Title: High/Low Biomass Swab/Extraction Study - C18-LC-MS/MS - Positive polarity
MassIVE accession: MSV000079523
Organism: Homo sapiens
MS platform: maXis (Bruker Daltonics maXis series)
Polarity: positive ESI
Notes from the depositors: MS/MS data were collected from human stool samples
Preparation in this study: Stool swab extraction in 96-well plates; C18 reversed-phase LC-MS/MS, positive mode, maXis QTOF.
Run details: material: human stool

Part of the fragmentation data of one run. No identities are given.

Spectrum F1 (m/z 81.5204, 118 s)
79.0179 <100>

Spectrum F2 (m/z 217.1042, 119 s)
97.9924 <23> 105.0325 <25> 121.0520 <18> 122.0888 <24> 143.9961 <15> 144.9137 <7> 147.9910 <18> 158.0825 <21> 159.0149 <18> 161.0092 <15> 172.0973 <16> 172.9304 <20> 173.9384 <18> 174.1273 <13> 176.9352 <16> 177.9363 <17> 178.9987 <4> 183.1024 <29> 185.1500 <29> 190.0543 <12> 191.0149 <16> 191.1199 <25> 194.9410 <17> 194.9631 <15> 198.0497 <17> 199.1340 <20> 217.1070 <100>

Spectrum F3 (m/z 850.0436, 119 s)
270.8439 <25> 277.9211 <22> 299.9344 <19> 305.9068 <19> 319.9335 <26> 328.0191 <21> 328.9669 <22> 336.0581 <23> 341.9406 <22> 369.9437 <33> 370.9693 <23> 391.9240 <26> 406.7228 <19> 416.9426 <21> 451.3652 <24> 462.8804 <26> 471.9629 <24> 514.2662 <34> 536.4993 <20> 551.9065 <25> 583.9756 <24> 615.3416 <26> 654.7981 <24> 675.9866 <50> 677.0049 <24> 690.6548 <29> 696.9600 <25> 701.8657 <37> 743.5405 <25> 752.0327 <32> 752.1363 <36> 806.9839 <22> 808.0006 <98> 808.9969 <53> 809.0615 <21> 850.0556 <100>

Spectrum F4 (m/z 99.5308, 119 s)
87.9190 <12> 88.0066 <18> 88.0241 <29> 97.0284 <100>

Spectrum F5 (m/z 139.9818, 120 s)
79.0144 <17> 82.0258 <14> 97.9883 <17> 98.9546 <29> 103.0754 <1> 108.9583 <14> 112.0241 <13> 113.9812 <3> 115.9681 <13> 116.0023 <15> 116.9639 <14> 117.9700 <17> 119.0153 <14> 121.9733 <16> 123.0375 <13> 123.0662 <16> 127.9573 <15> 139.9824 <100>

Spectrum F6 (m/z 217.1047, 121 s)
105.0349 <18> 106.0374 <16> 114.9555 <1> 116.0752 <16> 121.8605 <11> 143.9818 <6> 145.0501 <20> 158.0811 <14> 159.9793 <12> 161.0092 <14> 164.9024 <11> 167.1748 <10> 181.8642 <8> 193.0012 <10> 194.9339 <12> 197.9910 <16> 201.1084 <13> 205.1035 <18> 208.0898 <8> 213.9613 <9> 217.1027 <100>

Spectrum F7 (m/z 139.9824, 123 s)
80.9453 <15> 82.0241 <39> 98.9512 <23> 108.9567 <35> 113.0618 <27> 113.9600 <28> 115.9638 <16> 116.9676 <69> 121.9711 <46> 126.9585 <37> 137.0439 <31> 139.9787 <100>

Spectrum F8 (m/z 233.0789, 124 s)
80.9614 <13> 86.0960 <4> 98.9789 <11> 105.0345 <14> 116.0002 <10> 129.9781 <10> 133.9635 <7> 141.0623 <9> 145.0213 <9> 150.9417 <9> 153.9019 <8> 160.9945 <10> 170.0222 <4> 172.0952 <27> 173.0924 <2> 187.0268 <8> 189.0423 <12> 190.9697 <9> 193.0453 <8> 204.8217 <10> 207.0128 <11> 209.0597 <12> 209.0919 <2> 214.1096 <13> 218.0727 <11> 228.9688 <7> 231.0736 <5> 233.0782 <100>

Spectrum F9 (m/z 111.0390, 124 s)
78.9985 <46> 79.0144 <38> 87.0004 <25> 88.0244 <89> 96.0107 <45> 97.0294 <100> 97.0950 <11> 99.0205 <35> 102.0345 <38> 108.0264 <42>

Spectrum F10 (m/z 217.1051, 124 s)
97.9963 <15> 130.0484 <16> 132.9323 <11> 144.0962 <10> 158.0785 <12> 160.9890 <12> 162.0098 <18> 166.0635 <15> 166.0994 <11> 170.0118 <14> 171.0062 <13> 171.9695 <11> 174.9336 <21> 176.9325 <12> 178.9534 <18> 183.1050 <12> 183.1669 <16> 194.9482 <30> 194.9922 <13> 196.9014 <5> 197.0102 <10> 198.1112 <15> 200.9815 <9> 201.9494 <16> 205.1661 <15> 206.0328 <14> 215.2136 <7> 217.1051 <100>

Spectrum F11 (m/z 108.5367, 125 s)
79.0161 <46> 87.0017 <100> 88.9961 <38> 96.0107 <56> 97.0314 <35> 98.8919 <12> 99.0937 <32> 99.1135 <10> 100.0340 <17> 106.0374 <64>

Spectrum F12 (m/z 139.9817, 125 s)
80.9418 <39> 82.0263 <46> 90.8816 <40> 98.9572 <47> 112.0283 <34> 121.1635 <43> 122.0756 <6> 122.9713 <43> 124.0806 <53> 130.0461 <44> 131.9759 <37> 139.9816 <100>

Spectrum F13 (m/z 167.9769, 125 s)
84.9566 <69> 85.9632 <32> 98.9559 <27> 102.9685 <31> 105.9780 <52> 108.0822 <44> 108.9396 <36> 125.0570 <33> 125.9868 <100> 126.0483 <42> 126.8980 <29> 126.9966 <27> 127.9978 <40> 130.9614 <29> 139.0529 <35> 139.0763 <37> 139.9781 <20> 143.9967 <24> 144.9697 <40> 144.9902 <29> 149.9684 <79> 150.0905 <37> 155.9882 <45> 164.0380 <29> 167.9778 <95>

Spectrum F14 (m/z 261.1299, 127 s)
97.9924 <20> 100.0360 <18> 127.1064 <19> 128.9849 <19> 143.9944 <43> 158.9848 <2> 161.9769 <10> 162.0100 <23> 164.1221 <18> 180.0197 <17> 183.1427 <21> 186.9344 <14> 191.9833 <16> 197.0856 <22> 201.0887 <24> 216.0691 <13> 218.9103 <5> 220.9477 <23> 222.0010 <13> 225.0448 <24> 233.1272 <12> 256.0495 <12> 261.1313 <100>

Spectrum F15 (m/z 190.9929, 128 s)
96.9365 <11> 97.9610 <16> 97.9885 <13> 101.9863 <12> 105.9617 <17> 105.9761 <12> 107.9542 <12> 115.9917 <14> 116.9667 <13> 130.0867 <80> 136.9463 <14> 139.9808 <27> 140.9845 <12> 144.0019 <11> 148.0904 <14> 148.9916 <14> 149.9627 <26> 150.9614 <12> 161.0093 <10> 161.1279 <12> 162.0048 <13> 164.0152 <13> 166.9745 <9> 167.9765 <100> 168.9814 <17> 169.9537 <15> 169.9690 <13> 172.9775 <11> 174.0329 <12> 176.0425 <13> 176.8903 <10> 178.1167 <14> 180.1311 <14> 180.9753 <15> 189.1209 <10> 190.9934 <14>

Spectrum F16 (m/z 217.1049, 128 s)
84.9634 <13> 87.0432 <12> 107.0348 <13> 111.9442 <9> 115.9789 <11> 125.0348 <11> 125.9837 <8> 128.0721 <11> 128.9534 <13> 130.9638 <14> 132.9233 <15> 138.9264 <10> 145.1244 <7> 158.0787 <12> 176.9399 <9> 179.0014 <13> 190.0051 <9> 194.9482 <13> 206.7899 <6> 207.0587 <14> 209.0346 <9> 211.0112 <9> 211.2134 <12> 217.1060 <100>

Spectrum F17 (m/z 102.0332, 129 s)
79.0171 <78> 80.0143 <5> 82.0186 <6> 84.9652 <14> 88.0227 <100> 88.0869 <3> 89.0280 <6> 91.0264 <9> 97.0277 <24> 98.0259 <9>

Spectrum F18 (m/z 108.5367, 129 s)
77.9997 <31> 87.0054 <100> 87.0487 <8> 89.0092 <43> 97.0245 <28> 98.0318 <29> 107.0286 <44>

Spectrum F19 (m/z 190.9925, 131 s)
84.9596 <17> 89.0092 <19> 105.9658 <13> 118.9264 <13> 121.9614 <12> 123.9655 <14> 125.9843 <8> 126.9674 <11> 128.0203 <13> 130.0858 <86> 130.9705 <8> 131.0707 <17> 131.0912 <12> 133.9728 <12> 135.1143 <9> 137.0439 <14> 139.9821 <20> 141.9800 <16> 143.9674 <9> 146.1032 <16> 148.0974 <12> 148.9721 <9> 149.9655 <80> 150.9662 <13> 151.1030 <6> 162.0022 <6> 166.9846 <22> 167.9770 <100> 168.9798 <21> 169.0856 <15> 170.1778 <5> 173.1212 <5> 173.9489 <14> 181.0340 <6> 190.9954 <5>

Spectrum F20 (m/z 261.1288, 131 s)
95.0527 <16> 109.0144 <12> 116.0002 <9> 141.0694 <10> 144.9926 <14> 154.9743 <11> 159.0098 <9> 162.0077 <9> 197.0158 <9> 203.0326 <22> 209.9351 <8> 216.0165 <12> 217.0756 <9> 219.9617 <9> 221.0445 <12> 221.9802 <9> 222.0513 <9> 224.0408 <9> 236.8791 <7> 236.9678 <3> 239.0382 <8> 254.0966 <17> 259.1161 <12> 261.1308 <100>

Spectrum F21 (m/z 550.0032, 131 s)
115.9595 <39> 116.9594 <50> 125.0792 <57> 133.9659 <56> 225.9703 <31> 237.9390 <38> 244.9454 <46> 265.3100 <68> 305.8268 <33> 313.1965 <42> 320.9068 <32> 321.9298 <50> 337.1122 <31> 339.1155 <52> 342.9192 <49> 360.9286 <40> 388.3543 <60> 442.9819 <66> 451.8087 <46> 452.0793 <59> 452.8701 <41> 473.8089 <35> 473.8911 <39> 473.9474 <56> 486.9511 <49> 502.4188 <33> 508.4978 <43> 526.9951 <91> 527.4807 <100> 527.9990 <38> 531.5005 <42> 531.6289 <39> 538.5043 <49> 540.5501 <48> 545.9440 <32> 547.0502 <36>

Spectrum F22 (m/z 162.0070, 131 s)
84.9578 <62> 119.9672 <55> 121.9715 <57> 125.9881 <48> 130.0892 <46> 131.9690 <35> 139.9819 <100> 143.9988 <67> 144.9902 <46> 145.0166 <49> 147.8120 <15> 149.0619 <35>

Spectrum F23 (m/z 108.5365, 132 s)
77.9979 <35> 87.0032 <39> 88.0234 <8> 97.0279 <100> 106.0333 <36>

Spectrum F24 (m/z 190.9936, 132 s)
88.0738 <11> 98.9567 <28> 100.9908 <35> 105.0672 <33> 109.0642 <42> 114.9554 <6> 116.9701 <41> 121.9723 <38> 125.9814 <35> 130.0870 <70> 132.9530 <19> 133.9830 <28> 144.0035 <39> 145.9951 <10> 148.9721 <30> 149.9556 <48> 149.9653 <61> 149.9689 <86> 166.9590 <32> 166.9841 <67> 167.0643 <30> 167.9787 <100> 168.9748 <31> 169.9730 <27> 172.0791 <39> 177.9681 <30> 189.0415 <31> 189.1181 <14>

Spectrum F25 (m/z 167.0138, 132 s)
84.9589 <100> 85.9650 <17> 96.1121 <10> 101.9843 <26> 102.9665 <23> 117.0368 <19> 120.9863 <23> 124.0851 <33> 125.9851 <85> 126.9563 <24> 127.9326 <14> 128.0496 <39> 131.0752 <21> 139.0506 <30> 139.9803 <25> 142.9649 <17> 143.9999 <30> 144.9591 <32> 145.0145 <57> 149.9673 <32> 150.0296 <30> 152.9563 <20> 152.9834 <30> 155.0486 <6> 161.9997 <16> 163.0236 <23>

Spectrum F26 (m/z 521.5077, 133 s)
168.9765 <17> 212.0867 <18> 215.1436 <16> 299.9308 <21> 306.8708 <19> 312.0540 <24> 320.9103 <38> 334.9618 <27> 350.9699 <19> 355.2050 <19> 365.1289 <20> 377.0403 <21> 395.4862 <21> 416.8613 <19> 424.9743 <17> 428.0415 <18> 430.0140 <17> 441.3054 <17> 442.4748 <18> 451.4834 <20> 461.1751 <21> 462.9872 <17> 472.2392 <27> 480.4882 <21> 487.1924 <17> 489.4755 <32> 498.4891 <100> 498.9901 <44> 501.9598 <17> 507.4987 <70> 507.9868 <18> 509.4801 <29> 509.9963 <26> 510.4903 <17> 511.0610 <18> 515.8454 <18>

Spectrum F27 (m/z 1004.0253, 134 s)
83.0209 <24> 202.0342 <21> 486.5519 <27> 497.5552 <28> 524.6064 <23> 545.9672 <26> 552.5371 <20> 593.1592 <18> 594.8503 <19> 636.3651 <17> 646.7337 <22> 648.7223 <20> 670.7364 <18> 739.6799 <22> 757.2703 <27> 758.1624 <41> 781.9017 <26> 785.8762 <18> 789.9780 <23> 804.3370 <30> 805.8150 <23> 809.5046 <26> 855.2804 <25> 867.4641 <23> 873.2589 <17> 877.9775 <20> 892.1672 <19> 901.7001 <18> 922.0140 <29> 923.9975 <19> 940.8383 <18> 943.9869 <100> 944.9735 <40> 949.0156 <23> 966.8978 <18> 967.8934 <23>

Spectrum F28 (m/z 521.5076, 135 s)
188.9868 <42> 229.9192 <26> 236.8790 <36> 245.0511 <29> 248.9193 <31> 250.8931 <24> 251.9240 <35> 257.9522 <29> 299.9136 <26> 312.9642 <42> 320.9138 <26> 321.8048 <29> 330.4071 <31> 337.1047 <30> 339.9412 <26> 341.9294 <24> 395.4861 <24> 401.1165 <26> 404.4923 <24> 432.4788 <27> 434.0638 <23> 442.4881 <23> 451.4917 <36> 460.2746 <33> 462.9743 <26> 489.8993 <24> 497.9366 <22> 498.4984 <100> 498.5580 <31> 499.0007 <32> 499.4908 <26> 507.5012 <74> 507.9876 <54> 509.5009 <24> 509.9962 <34> 510.5043 <30>

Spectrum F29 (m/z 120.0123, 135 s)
78.9843 <49> 84.9541 <46> 88.0221 <71> 89.9589 <39> 93.0302 <68> 97.0303 <57> 97.9884 <56> 100.0181 <52> 101.9461 <46> 106.0333 <53> 108.0285 <5> 109.0247 <37> 114.9789 <37> 116.9292 <47> 120.0122 <100>

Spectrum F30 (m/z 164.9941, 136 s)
84.9578 <46> 115.9659 <56> 122.9691 <66> 123.0926 <47> 124.0917 <56> 125.9880 <44> 127.0122 <57> 139.9805 <36> 140.9820 <51> 141.9728 <23> 146.0575 <45> 146.1200 <45> 148.0272 <46> 148.0731 <44> 149.0862 <24> 151.0028 <100> 155.9361 <10> 164.9917 <14>
